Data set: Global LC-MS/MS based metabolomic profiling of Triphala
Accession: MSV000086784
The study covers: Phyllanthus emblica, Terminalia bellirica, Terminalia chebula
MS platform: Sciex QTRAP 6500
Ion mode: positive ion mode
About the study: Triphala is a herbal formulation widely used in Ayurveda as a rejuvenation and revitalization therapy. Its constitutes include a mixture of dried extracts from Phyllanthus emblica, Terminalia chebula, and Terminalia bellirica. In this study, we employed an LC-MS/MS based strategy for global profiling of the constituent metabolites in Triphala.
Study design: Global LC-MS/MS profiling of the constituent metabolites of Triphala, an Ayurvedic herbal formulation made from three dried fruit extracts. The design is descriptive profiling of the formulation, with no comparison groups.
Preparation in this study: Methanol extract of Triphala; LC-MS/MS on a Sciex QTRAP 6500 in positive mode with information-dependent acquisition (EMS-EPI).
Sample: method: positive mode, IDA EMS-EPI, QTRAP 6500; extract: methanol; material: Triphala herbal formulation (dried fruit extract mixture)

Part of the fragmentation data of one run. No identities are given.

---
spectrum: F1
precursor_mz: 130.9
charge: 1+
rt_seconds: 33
productMz: [112.9, 72.8, 89.9, 71.8, 131.0, 96.8, 114.9, 113.6, 94.9, 73.8, 74.8]
I: [100, 66, 58, 49, 40, 10, 6, 5, 3, 2, 2]

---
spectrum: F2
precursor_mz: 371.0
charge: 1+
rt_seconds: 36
productMz: [354.9, 370.9, 72.9, 267.0, 250.9, 249.0, 280.9, 264.9, 268.9, 178.9, 133.0]
I: [100, 26, 16, 11, 8, 5, 4, 4, 3, 3, 2]

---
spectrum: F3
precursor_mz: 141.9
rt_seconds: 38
productMz: [97.8, 142.0, 56.8, 72.7, 105.8, 73.8, 113.9, 55.8, 115.0, 100.8, 71.8, 74.8, 98.5, 82.9, 55.1, 109.9]
I: [100, 32, 16, 16, 13, 11, 9, 9, 9, 7, 3, 3, 3, 2, 2, 2]

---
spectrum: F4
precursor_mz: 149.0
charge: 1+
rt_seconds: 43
productMz: [112.9, 149.0, 131.0, 72.8, 71.8, 89.8, 98.9, 121.0, 105.0, 76.9, 68.7, 133.0, 57.9, 64.9, 91.0]
I: [100, 92, 67, 47, 29, 22, 18, 10, 5, 3, 3, 3, 3, 2, 2]

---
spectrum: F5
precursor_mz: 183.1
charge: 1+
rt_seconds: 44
productMz: [183.0, 142.0, 97.8, 147.0, 108.9, 155.0, 76.8, 104.9, 127.0, 98.9, 56.7, 80.9, 165.1, 129.0, 55.8, 100.8, 153.5, 82.8, 72.6, 141.1, 136.9, 142.6, 68.8, 84.6, 110.9, 138.9, 140.0, 64.7, 84.8, 101.6, 119.0, 152.0, 113.9]
I: [100, 65, 40, 31, 25, 23, 22, 19, 17, 13, 10, 10, 9, 6, 5, 4, 4, 4, 3, 3, 3, 3, 3, 2, 2, 2, 2, 2, 2, 2, 2, 2, 2]

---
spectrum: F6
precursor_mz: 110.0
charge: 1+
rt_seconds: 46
productMz: [68.8, 110.0, 65.9, 81.8, 73.8, 82.9]
I: [100, 68, 31, 25, 23, 8]

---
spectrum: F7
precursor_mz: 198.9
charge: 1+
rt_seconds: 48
productMz: [199.0, 114.9, 180.9, 109.0, 69.0, 155.1, 120.9, 163.0, 102.8, 112.7, 74.7, 110.9, 80.9, 141.0, 171.0, 144.9, 84.9, 130.7, 182.0, 143.0, 97.2, 158.1, 121.9, 137.0, 103.9, 109.8, 128.0]
I: [100, 29, 18, 17, 9, 5, 4, 3, 3, 3, 3, 2, 2, 2, 2, 2, 2, 2, 2, 1, 1, 1, 1, 1, 1, 1, 1]

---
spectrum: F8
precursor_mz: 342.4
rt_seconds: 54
productMz: [323.9, 306.0, 287.9, 240.0, 162.0, 93.9, 174.0, 79.5, 306.9, 96.7, 144.0, 68.9, 186.0, 270.1, 156.1, 109.0, 293.9, 149.9, 166.0, 252.0]
I: [100, 87, 20, 14, 12, 8, 5, 5, 4, 4, 4, 3, 3, 3, 3, 2, 2, 2, 2, 2]

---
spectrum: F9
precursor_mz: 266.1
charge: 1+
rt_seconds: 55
productMz: [248.0, 266.0, 230.1, 182.1, 116.1, 69.9, 97.9, 212.1, 164.1]
I: [100, 69, 13, 8, 2, 2, 2, 2, 2]

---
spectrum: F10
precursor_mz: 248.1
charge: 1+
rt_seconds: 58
productMz: [248.0, 230.1, 182.1, 212.0, 69.9, 164.1, 97.9, 194.2, 85.9, 68.9, 128.0, 86.9, 116.0, 112.1, 96.9, 68.0, 230.8, 202.1, 110.0, 80.9]
I: [100, 20, 13, 4, 3, 3, 3, 3, 2, 1, 1, 1, 1, 1, 1, 1, 1, 1, 1, 1]

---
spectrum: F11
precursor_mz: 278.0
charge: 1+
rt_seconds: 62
productMz: [260.0, 278.0, 242.1, 214.1, 232.0, 69.9, 128.1, 112.0, 154.1]
I: [100, 29, 19, 9, 7, 5, 5, 3, 2]

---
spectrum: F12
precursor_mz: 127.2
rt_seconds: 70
productMz: [109.0, 127.0, 80.9, 106.9, 111.0]
I: [100, 82, 50, 4, 3]

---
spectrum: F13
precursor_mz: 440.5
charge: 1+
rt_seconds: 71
productMz: [422.0, 260.0, 242.1, 69.8, 278.1, 423.1, 404.2, 127.9, 159.1, 166.1, 152.8, 214.2, 162.0, 98.7, 111.0, 321.9, 440.9, 134.4, 81.0, 116.1, 100.0, 154.1, 198.1]
I: [100, 17, 16, 13, 8, 7, 7, 6, 5, 5, 5, 5, 4, 4, 4, 3, 3, 3, 2, 2, 2, 2, 2]

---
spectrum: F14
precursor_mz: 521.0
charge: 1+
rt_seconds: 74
productMz: [520.9, 502.9, 484.9, 338.8, 246.9, 203.0, 356.9, 219.1, 320.9, 274.9, 68.8, 147.0, 292.9, 191.0, 82.9, 248.9, 303.0, 165.0, 230.9, 221.0, 163.0, 207.0, 183.1, 129.0, 177.0, 232.9, 466.9, 102.9, 110.9, 448.9]
I: [100, 48, 34, 25, 15, 15, 11, 8, 8, 6, 5, 4, 4, 4, 3, 2, 2, 2, 2, 2, 2, 1, 1, 1, 1, 1, 1, 1, 1, 1]

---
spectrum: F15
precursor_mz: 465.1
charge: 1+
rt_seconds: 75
productMz: [464.9, 446.9, 109.0, 80.9, 127.0, 277.0, 302.9, 338.9, 247.0, 231.0, 320.8, 350.9, 428.8, 203.0, 259.0, 354.8, 382.9, 221.0, 418.9, 310.9, 400.9, 274.9, 292.9, 165.1, 308.8, 229.0, 185.0, 109.9, 190.9, 242.9, 357.1, 448.0, 337.1, 333.0, 232.9, 368.9]
I: [100, 25, 15, 12, 10, 3, 3, 3, 2, 2, 2, 2, 2, 2, 2, 2, 2, 1, 1, 1, 1, 1, 1, 1, 1, 1, 1, 1, 1, 1, 1, 1, 1, 1, 1, 1]

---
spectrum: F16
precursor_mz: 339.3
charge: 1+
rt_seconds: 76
productMz: [338.9, 292.9, 274.9, 219.0, 320.9, 247.0, 203.0, 191.0, 163.0, 193.0, 137.0, 165.0, 220.9, 183.1, 233.0, 223.0, 135.0, 302.9, 115.0, 231.0, 264.8, 90.9, 139.1, 147.0, 167.0, 178.9, 201.0, 121.1, 110.9, 119.0, 117.0, 248.8, 177.1, 195.2, 228.6, 175.1]
I: [100, 65, 53, 53, 51, 50, 43, 26, 21, 16, 12, 10, 10, 9, 9, 7, 7, 6, 6, 6, 5, 5, 5, 5, 5, 5, 5, 5, 4, 4, 3, 3, 3, 3, 3, 3]

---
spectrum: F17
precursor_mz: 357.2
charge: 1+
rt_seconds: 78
productMz: [338.9, 320.9, 219.0, 247.0, 292.9, 203.0, 274.9, 191.0, 193.0, 147.0, 163.0, 165.0, 205.0, 175.1, 183.0, 137.0, 207.1, 167.0, 220.9, 90.9, 109.0, 119.0, 195.1, 135.0, 231.0, 139.0, 177.1, 223.1, 232.9, 249.0, 159.1, 302.9, 116.8, 133.1, 145.0, 239.0]
I: [100, 52, 48, 37, 37, 32, 27, 23, 11, 11, 10, 8, 8, 7, 6, 5, 5, 5, 5, 5, 4, 4, 4, 4, 4, 3, 3, 3, 3, 3, 3, 3, 2, 2, 2, 2]

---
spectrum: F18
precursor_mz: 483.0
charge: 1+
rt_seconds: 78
productMz: [482.9, 464.9, 338.9, 356.8, 127.0, 203.0, 320.8, 247.0, 446.8, 274.9, 109.0, 219.0, 191.0, 292.9, 80.9, 192.9, 276.9, 231.0, 221.0, 145.1, 205.0, 147.0, 232.9, 163.1, 175.0, 165.0, 350.9, 436.8, 117.0, 183.0, 179.0, 302.9, 248.9, 135.0, 167.1, 158.9]
I: [100, 84, 61, 34, 32, 31, 29, 29, 22, 20, 15, 15, 12, 12, 12, 11, 10, 9, 9, 7, 6, 6, 6, 5, 4, 4, 4, 3, 3, 3, 3, 3, 3, 3, 3, 3]

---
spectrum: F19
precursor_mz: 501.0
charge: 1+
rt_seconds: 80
productMz: [338.9, 500.9, 247.0, 356.9, 219.0, 482.8, 203.0, 274.8, 292.9, 464.8, 320.9, 232.9, 127.0, 221.1, 190.9, 249.0, 164.9, 147.0, 205.1, 167.0, 223.0, 137.0, 163.0, 192.9, 302.9, 109.1, 80.9, 230.9, 135.0, 145.0, 157.0, 265.0, 174.9, 178.9]
I: [100, 93, 56, 52, 42, 41, 41, 36, 29, 28, 26, 13, 12, 12, 11, 8, 7, 7, 6, 5, 5, 5, 5, 5, 5, 4, 4, 4, 3, 3, 3, 3, 3, 2]

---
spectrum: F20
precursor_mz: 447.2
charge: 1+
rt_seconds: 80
productMz: [446.9, 410.9, 428.9, 302.8, 226.8, 153.0, 187.1, 233.0, 438.0, 227.8, 231.0, 108.9, 152.0, 221.0, 382.9, 356.9, 139.2, 314.9, 327.0, 338.9, 81.1, 185.2, 259.1, 355.0, 430.7, 267.0, 417.0, 207.0, 217.1, 243.4, 246.8, 276.8, 284.9, 340.8, 343.0, 392.9]
I: [100, 13, 11, 7, 5, 4, 4, 4, 4, 4, 3, 3, 3, 3, 3, 3, 3, 3, 3, 3, 2, 2, 2, 2, 2, 2, 2, 2, 2, 2, 2, 2, 2, 2, 2, 2]

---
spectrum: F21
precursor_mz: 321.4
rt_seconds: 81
productMz: [247.0, 218.9, 274.9, 232.9, 191.0, 249.0, 158.9, 205.1, 302.9, 163.0, 135.0, 203.1, 230.9, 117.0, 91.0, 201.0, 107.0, 292.9, 120.9, 147.0, 221.0, 277.0, 76.8, 145.0, 149.0, 151.2, 177.0, 118.9, 74.9, 175.1, 157.0, 173.1, 251.0]
I: [100, 75, 43, 34, 21, 21, 14, 13, 13, 13, 12, 11, 10, 10, 9, 7, 6, 6, 6, 6, 6, 6, 6, 6, 4, 3, 3, 3, 3, 3, 2, 2, 2]

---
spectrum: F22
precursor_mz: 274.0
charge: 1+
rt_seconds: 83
productMz: [238.0, 274.0, 256.1, 130.0, 83.9, 226.0, 96.8, 192.0, 164.0, 154.0, 109.0, 114.0, 127.0, 80.9, 67.9, 147.0, 142.0, 68.9, 107.9, 126.0]
I: [100, 61, 57, 45, 27, 24, 21, 11, 10, 7, 6, 6, 5, 4, 4, 3, 3, 3, 3, 2]

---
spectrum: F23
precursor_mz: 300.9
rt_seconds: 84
productMz: [153.0, 300.9, 170.0, 125.0, 268.0, 149.0, 78.8, 169.0, 186.0, 282.8, 142.9, 116.0, 73.9, 106.9, 131.0, 272.9, 80.9, 109.0, 154.4, 84.9, 141.1, 237.0, 69.9, 97.0, 186.6, 135.1, 138.7]
I: [100, 40, 35, 32, 29, 25, 18, 13, 11, 9, 8, 8, 7, 6, 6, 6, 5, 5, 4, 4, 3, 3, 3, 3, 3, 2, 2]

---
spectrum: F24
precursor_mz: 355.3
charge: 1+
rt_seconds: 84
productMz: [354.9, 318.9, 72.8, 262.9, 266.9, 336.8, 290.9, 250.9, 161.0, 218.9, 191.0, 268.9, 223.0, 265.0, 189.1, 217.0, 246.9, 144.9, 163.1, 104.9, 177.1, 244.9, 235.0, 133.1, 220.9, 192.9, 206.8, 257.2, 157.3, 173.9, 271.1, 308.9, 76.8, 166.0, 178.9, 121.1]
I: [100, 11, 10, 8, 7, 7, 6, 6, 5, 5, 5, 4, 4, 4, 4, 3, 3, 2, 2, 2, 2, 2, 2, 2, 2, 2, 2, 2, 1, 1, 1, 1, 1, 1, 1, 1]

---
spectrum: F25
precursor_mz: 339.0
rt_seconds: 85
productMz: [292.9, 338.9, 219.0, 203.0, 246.9, 320.9, 191.0, 274.9, 147.1, 163.1, 137.0, 193.0, 221.0, 118.9, 229.0, 165.0, 167.0, 183.1, 233.0, 179.1, 135.0, 249.0, 302.9, 201.0, 90.9, 230.9, 145.0, 104.8, 139.0, 149.0, 176.9, 202.4, 78.7, 159.2, 195.2, 76.9]
I: [100, 64, 63, 52, 48, 46, 29, 27, 15, 13, 11, 10, 10, 9, 8, 8, 6, 6, 5, 5, 5, 5, 4, 4, 4, 4, 3, 3, 3, 3, 3, 3, 3, 3, 3, 2]

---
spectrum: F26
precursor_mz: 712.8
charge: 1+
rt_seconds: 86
productMz: [338.9, 356.9, 246.9, 712.7, 292.9, 320.9, 203.1, 274.9, 219.0, 232.9, 249.0, 223.1, 183.0, 191.0, 204.8, 163.5, 167.0, 221.0, 219.8, 175.0]
I: [100, 94, 51, 48, 38, 36, 32, 31, 23, 5, 4, 3, 3, 3, 3, 3, 3, 2, 2, 2]

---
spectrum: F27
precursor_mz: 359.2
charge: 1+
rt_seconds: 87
productMz: [340.9, 358.9, 294.9, 248.9, 322.9, 276.9, 221.0, 246.9, 205.0, 219.0, 202.9, 232.9, 165.1, 193.0, 292.9, 274.9, 338.8, 341.7, 119.1, 163.0, 313.0, 184.9, 175.0, 179.0, 182.9, 220.0, 251.0, 320.9, 134.9, 147.0, 195.0, 222.9, 234.9, 109.0, 194.0, 167.0]
I: [100, 40, 36, 35, 30, 24, 24, 17, 14, 13, 12, 12, 10, 10, 8, 7, 7, 7, 6, 5, 5, 4, 4, 4, 4, 4, 4, 4, 3, 3, 3, 3, 3, 3, 3, 3]

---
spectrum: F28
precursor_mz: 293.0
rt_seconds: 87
productMz: [292.9, 203.0, 246.9, 219.0, 191.0, 274.9, 248.9, 264.9, 163.0, 147.0, 176.9, 119.0, 175.0, 76.9, 230.9, 200.9, 221.0, 131.0, 233.0, 145.0, 256.9, 207.0, 135.0, 128.9, 205.1, 229.2, 117.2, 157.1, 219.6, 185.0, 88.9, 194.9, 106.9, 236.9]
I: [100, 70, 54, 51, 40, 33, 24, 24, 20, 10, 8, 8, 8, 8, 7, 6, 4, 4, 4, 3, 3, 3, 3, 3, 3, 3, 2, 2, 2, 2, 2, 2, 2, 2]

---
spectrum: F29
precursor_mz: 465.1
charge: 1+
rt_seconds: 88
productMz: [464.9, 446.9, 109.0, 302.9, 80.9, 276.9, 320.9, 203.0, 127.0, 230.9, 247.0, 221.0, 258.9, 256.7, 219.0, 338.9, 174.8, 274.9, 429.0, 147.0, 351.0, 249.1, 193.2, 292.9, 177.0, 223.2, 205.1, 276.0, 354.9, 163.1, 314.9, 362.9, 401.0, 328.8, 391.1, 383.0]
I: [100, 24, 11, 10, 9, 6, 6, 5, 4, 4, 3, 3, 3, 3, 2, 2, 2, 2, 2, 1, 1, 1, 1, 1, 1, 1, 1, 1, 1, 1, 1, 1, 1, 1, 1, 1]

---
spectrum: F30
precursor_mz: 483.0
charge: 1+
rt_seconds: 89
productMz: [482.9, 320.8, 464.9, 221.0, 203.0, 175.0, 193.0, 338.8, 275.0, 231.0, 147.0, 247.0, 249.0, 80.9, 218.9, 292.9, 191.0, 446.9, 302.9, 277.0, 127.0, 177.2, 137.2, 131.0, 140.9, 157.1, 165.1, 118.9, 159.0, 173.0, 200.9, 205.0, 109.0, 233.2, 258.8, 84.9]
I: [100, 18, 14, 14, 12, 5, 5, 4, 4, 4, 4, 4, 3, 3, 3, 3, 2, 2, 2, 2, 1, 1, 1, 1, 1, 1, 1, 1, 1, 1, 1, 1, 1, 1, 1, 1]

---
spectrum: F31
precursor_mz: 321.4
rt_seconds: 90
productMz: [247.0, 203.0, 274.9, 249.0, 302.9, 221.1, 147.0, 175.0, 218.9, 191.0, 292.9, 231.0, 276.9, 201.0, 159.1, 163.1, 177.0, 211.0, 222.9, 259.0, 193.0, 131.0, 145.0, 205.1, 90.9, 135.0, 257.0, 284.9, 88.9, 137.2, 178.9, 182.9, 172.9, 103.0, 114.7, 132.9]
I: [100, 79, 48, 47, 45, 42, 41, 41, 37, 36, 35, 34, 26, 22, 19, 19, 18, 18, 15, 14, 12, 11, 11, 11, 10, 9, 8, 7, 6, 6, 6, 6, 5, 5, 5, 5]

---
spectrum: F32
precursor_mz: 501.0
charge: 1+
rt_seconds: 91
productMz: [482.9, 500.9, 464.9, 320.9, 221.0, 203.0, 338.9, 246.9, 274.9, 218.9, 248.9, 147.0, 231.0, 175.1, 193.0, 356.9, 191.1, 292.9, 127.0, 446.9, 163.0, 159.1, 418.8, 85.0, 145.0, 165.0, 428.9, 193.8, 201.0, 80.9, 135.0, 177.0, 233.1]
I: [100, 61, 48, 44, 32, 28, 23, 22, 16, 14, 12, 12, 12, 10, 9, 9, 7, 6, 4, 4, 4, 3, 3, 3, 3, 2, 2, 2, 2, 2, 2, 2, 2]

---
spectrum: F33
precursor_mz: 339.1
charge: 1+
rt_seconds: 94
productMz: [338.9, 292.9, 320.9, 219.0, 246.9, 203.0, 274.9, 191.0, 193.1, 163.1, 137.0, 223.0, 167.0, 147.0, 220.9, 165.0, 183.1, 264.9, 119.0, 175.0, 177.1, 248.9, 238.9, 195.0, 232.9, 258.8, 139.0, 205.0, 229.0, 231.0, 302.8, 179.0, 133.0, 206.8, 135.1, 203.9]
I: [100, 74, 68, 62, 48, 45, 32, 31, 20, 14, 14, 12, 10, 9, 8, 8, 8, 8, 7, 7, 7, 7, 6, 6, 6, 5, 4, 4, 3, 3, 3, 3, 3, 3, 3, 2]

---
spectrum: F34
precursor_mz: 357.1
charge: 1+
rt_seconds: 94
productMz: [338.9, 320.9, 292.9, 356.9, 219.0, 275.0, 246.9, 203.0, 191.0, 220.9, 163.0, 147.1, 193.0, 137.0, 231.0, 135.0, 165.0, 174.8, 205.1, 265.1, 207.2, 121.0, 183.1, 176.9, 167.1, 138.8, 233.1, 139.6, 223.0, 76.9, 181.1, 248.9, 119.0, 128.9]
I: [100, 36, 36, 35, 28, 25, 22, 21, 12, 10, 9, 8, 7, 7, 5, 5, 5, 5, 5, 4, 4, 4, 4, 3, 3, 3, 3, 3, 3, 3, 3, 2, 2, 2]

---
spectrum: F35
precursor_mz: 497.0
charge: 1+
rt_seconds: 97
productMz: [153.0, 496.8, 125.0, 78.8, 407.1, 487.8, 326.8, 123.0]
I: [100, 72, 12, 4, 3, 3, 3, 2]

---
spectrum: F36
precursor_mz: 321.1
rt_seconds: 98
productMz: [320.9, 274.9, 302.9, 202.9, 247.0, 256.9, 277.0, 249.0, 147.0, 230.9, 219.0, 220.9, 229.0, 201.0, 293.0, 191.0, 163.0, 144.9, 284.9, 223.0, 212.9, 232.9, 76.9, 175.0, 259.0, 172.9, 184.9, 131.0, 135.1, 119.1, 187.1, 156.9, 102.7, 177.0, 153.0, 240.9]
I: [100, 42, 35, 30, 25, 21, 17, 14, 14, 14, 14, 10, 10, 10, 9, 8, 8, 5, 5, 5, 5, 5, 4, 4, 4, 4, 4, 3, 3, 3, 3, 2, 2, 2, 2, 2]

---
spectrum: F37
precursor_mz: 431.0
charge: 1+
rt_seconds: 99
productMz: [430.8, 338.9, 412.9, 320.9, 247.0, 203.0, 219.0, 274.9, 191.0, 193.0, 292.9, 368.9, 233.0, 175.0, 207.1, 165.0, 395.0, 249.0, 356.9, 221.0, 230.9, 147.0, 163.1, 117.1, 136.9, 367.0, 178.9, 223.0, 205.0, 183.0, 176.8, 135.1, 139.2, 201.0]
I: [100, 94, 74, 37, 34, 34, 27, 22, 14, 13, 12, 8, 7, 7, 7, 6, 6, 6, 5, 5, 4, 4, 4, 4, 4, 4, 3, 3, 3, 3, 2, 2, 2, 2]

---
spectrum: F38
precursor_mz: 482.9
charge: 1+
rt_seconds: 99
productMz: [482.9, 320.9, 203.0, 464.9, 221.0, 276.9, 175.0, 246.9, 147.0, 219.0, 249.0, 191.0, 302.8, 193.0, 231.0, 163.1, 274.9, 338.9, 292.8, 446.9, 126.9, 109.0, 238.8, 265.0, 137.0, 119.1, 144.9, 232.8, 219.8, 258.9, 222.8, 228.8, 165.0, 285.1, 159.1, 428.8]
I: [100, 20, 18, 18, 16, 9, 7, 7, 7, 7, 6, 5, 5, 5, 5, 4, 4, 3, 3, 3, 2, 2, 2, 2, 2, 2, 2, 2, 1, 1, 1, 1, 1, 1, 1, 1]

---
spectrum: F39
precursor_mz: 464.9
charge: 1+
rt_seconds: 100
productMz: [464.9, 276.9, 302.9, 446.8, 230.9, 259.0, 220.9, 109.0, 202.9, 127.0, 428.9, 213.0, 320.8, 80.9, 246.9, 257.0, 214.9, 384.9, 187.1, 418.9, 175.1, 218.9, 274.8, 338.9, 153.0, 157.0, 240.9, 147.1, 336.8, 293.0, 398.8, 193.0, 278.0, 229.1, 185.0, 356.8]
I: [100, 28, 19, 12, 11, 11, 8, 7, 6, 6, 5, 4, 4, 4, 3, 3, 3, 3, 3, 3, 3, 3, 2, 2, 2, 2, 2, 2, 2, 2, 2, 2, 2, 1, 1, 1]

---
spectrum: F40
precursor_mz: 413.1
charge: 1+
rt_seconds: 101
productMz: [412.9, 394.8, 369.0, 203.0, 181.0, 247.0, 175.1, 219.0, 338.9, 191.0, 147.1, 205.0, 133.1, 177.0, 320.9, 159.0, 231.0, 248.8, 274.9, 193.1, 165.1, 207.0, 221.0, 292.8, 376.8, 264.8, 233.0, 137.0, 303.2, 173.0, 367.0, 131.1, 163.0, 314.8, 153.1, 167.0]
I: [100, 31, 19, 16, 15, 15, 14, 13, 10, 10, 9, 9, 7, 7, 7, 7, 6, 6, 6, 6, 6, 5, 5, 5, 4, 4, 4, 3, 3, 2, 2, 2, 2, 2, 2, 2]
